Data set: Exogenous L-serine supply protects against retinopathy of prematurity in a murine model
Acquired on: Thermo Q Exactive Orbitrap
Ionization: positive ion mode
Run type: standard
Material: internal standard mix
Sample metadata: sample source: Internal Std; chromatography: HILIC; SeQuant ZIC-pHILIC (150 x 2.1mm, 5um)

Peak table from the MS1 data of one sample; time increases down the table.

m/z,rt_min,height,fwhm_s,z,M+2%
340.8030,21.86,6.8e3,8,-,-
263.0817,21.89,5.7e4,57,-,-
428.7953,21.89,3.7e4,13,-,-
268.8628,21.89,2.2e4,51,-,-
324.8292,21.89,1.7e4,11,-,-
202.8913,21.89,9.8e3,51,-,-
390.8008,21.89,9.6e3,14,-,-
616.7053,21.89,9.3e3,8,-,-
472.7855,21.89,8.4e3,13,-,-
550.7336,21.89,7.9e3,13,-,-
406.8045,21.89,7.8e3,11,-,-
494.7670,21.91,2.7e4,13,-,-
353.9351,21.91,8.5e3,279,-,-
246.0269,21.91,8.1e3,21,-,-
430.7936,21.91,8.0e3,14,-,-
434.8291,21.93,1.5e4,33,-,-
534.7595,21.93,1.4e4,37,-,-
212.8964,21.93,1.0e4,333,-,-
169.1331,21.93,7.6e3,149,-,-
140.9172,21.93,7.5e3,48,-,-
125.0901,21.93,6.1e3,15,-,-
96.9280,21.96,4.5e4,37,-,-
456.8113,21.96,1.4e4,29,-,-
74.1084,21.96,1.4e4,35,-,-
518.8114,21.96,8.3e3,28,-,-
706.6948,21.96,8.0e3,29,-,-
171.0993,21.96,7.1e3,355,-,-
568.7829,21.98,2.2e4,19,-,-
350.8469,21.98,2.1e4,42,-,-
144.8952,21.98,2.0e4,8,-,-
252.8889,21.98,1.8e4,32,-,-
144.9585,21.98,1.7e4,11,-,-
312.8909,21.98,1.2e4,32,-,-
624.7494,21.98,9.8e3,26,-,-
440.8373,22.00,1.5e4,28,-,-
251.8942,22.00,7.2e3,22,-,-
109.0762,22.00,6.9e3,29,-,-
730.7137,22.00,6.5e3,12,-,-
78.9435,22.00,6.1e3,22,-,-
208.9378,22.02,2.3e4,21,-,-
74.0856,22.02,1.3e4,22,-,-
186.9174,22.02,1.2e4,30,-,-
314.9017,22.02,1.2e4,21,-,-
462.8190,22.05,4.8e4,22,-,-
80.9543,22.05,3.5e4,21,-,-
224.9116,22.05,2.5e4,33,-,-
486.8374,22.05,1.6e4,15,-,-
686.7760,22.05,6.2e3,22,-,-
152.9480,22.05,6.1e3,11,-,-
380.8735,22.07,4.3e4,19,-,-
502.8117,22.07,2.6e4,22,-,-
318.8991,22.07,2.5e4,19,-,-
584.7572,22.07,2.0e4,26,-,-
418.8552,22.07,1.7e4,28,-,-
296.9173,22.07,1.3e4,22,-,-
292.8813,22.07,1.3e4,32,-,-
402.8813,22.07,1.3e4,19,-,-
424.8630,22.07,1.2e4,15,-,-
359.2392,22.07,1.2e4,25,-,-
552.8092,22.07,1.2e4,15,-,-
608.7760,22.07,1.2e4,22,-,-
674.7470,22.07,1.1e4,21,-,-
502.8373,22.07,9.6e3,22,-,-
436.8401,22.07,9.4e3,25,-,-
358.8527,22.07,8.2e3,24,-,-
540.7932,22.07,7.3e3,24,-,-
646.7577,22.07,6.7e3,17,-,-
334.8729,22.09,3.0e4,26,-,-
446.8451,22.09,3.0e4,17,-,-
690.7214,22.09,1.1e4,24,-,-
524.8193,22.09,6.9e3,25,-,-
417.8239,22.09,6.7e3,15,-,-
128.9792,22.12,2.9e4,7,-,-
144.9580,22.12,1.7e4,8,-,-
624.7754,22.12,7.2e3,14,-,-
78.3621,22.12,6.6e3,52,-,-
78.9689,22.12,6.1e3,22,-,-
138.9191,22.16,3.8e4,63,-,-
398.8453,22.16,7.0e3,15,-,-
412.8213,22.19,5.2e4,33,-,-
478.7931,22.19,3.7e4,30,-,-
144.9497,22.19,2.5e4,54,-,-
330.8756,22.19,1.6e4,28,-,-
600.7311,22.19,1.4e4,29,-,-
518.7856,22.21,1.9e4,30,-,-
346.8496,22.21,9.2e3,28,-,-
414.8194,22.21,7.8e3,32,-,-
252.9963,22.21,6.5e3,16,-,-
308.8552,22.23,1.9e4,46,-,-
374.8270,22.23,1.1e4,36,-,-
266.0528,22.23,9.0e3,47,-,-
409.2703,22.23,7.1e3,19,-,-
640.7233,22.23,6.9e3,21,-,-
137.1070,22.23,6.1e3,41,-,-
145.0138,22.28,2.4e4,37,-,-
240.8855,22.28,8.4e3,53,-,-
450.8031,22.28,8.4e3,19,-,-
138.0547,22.28,6.5e3,19,-,-
616.7050,22.28,6.4e3,14,-,-
510.7407,22.30,1.1e4,30,-,-
